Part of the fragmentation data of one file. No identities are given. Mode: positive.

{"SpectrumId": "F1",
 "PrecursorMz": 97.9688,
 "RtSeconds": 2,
 "peak_mz": [97.9688],
 "abundance": [100]}

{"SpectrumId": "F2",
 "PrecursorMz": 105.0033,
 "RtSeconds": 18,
 "peak_mz": [86.9928,87.9935,88.9903,101.0252,105.0033],
 "abundance": [49,5,6,2,100]}

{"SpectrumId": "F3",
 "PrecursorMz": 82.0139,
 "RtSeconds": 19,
 "peak_mz": [62.0239,71.0292,80.0344,82.0138],
 "abundance": [6,100,20,3]}

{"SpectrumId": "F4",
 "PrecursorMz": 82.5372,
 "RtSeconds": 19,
 "peak_mz": [62.0239,71.0292,80.0344],
 "abundance": [6,100,16]}

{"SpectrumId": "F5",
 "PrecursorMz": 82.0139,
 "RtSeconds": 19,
 "peak_mz": [62.0239,71.0292,80.0344],
 "abundance": [6,100,21]}

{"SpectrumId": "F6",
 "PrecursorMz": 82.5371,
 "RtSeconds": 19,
 "peak_mz": [62.0240,71.0292,80.0344],
 "abundance": [6,100,17]}

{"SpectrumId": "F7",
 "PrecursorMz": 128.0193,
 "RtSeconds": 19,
 "peak_mz": [82.0651,83.0491,86.0600,110.0600],
 "abundance": [100,19,22,60]}

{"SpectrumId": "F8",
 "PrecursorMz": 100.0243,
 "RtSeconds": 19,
 "peak_mz": [82.0138,83.0146,84.0113,86.9927,87.9935,88.9902,100.0243],
 "abundance": [47,8,10,100,15,18,24]}

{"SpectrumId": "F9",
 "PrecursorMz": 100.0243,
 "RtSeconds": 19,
 "peak_mz": [100.0243],
 "abundance": [100]}

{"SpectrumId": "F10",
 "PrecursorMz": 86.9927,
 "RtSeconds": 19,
 "peak_mz": [82.0138,83.0146,83.0168,84.0113,86.9927],
 "abundance": [47,8,1,10,100]}

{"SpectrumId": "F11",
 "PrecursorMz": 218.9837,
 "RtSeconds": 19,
 "peak_mz": [190.9888,200.9731,218.9837],
 "abundance": [8,12,100]}

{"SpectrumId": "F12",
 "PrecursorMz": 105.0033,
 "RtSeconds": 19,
 "peak_mz": [68.9822,86.9928,105.0033],
 "abundance": [38,62,100]}
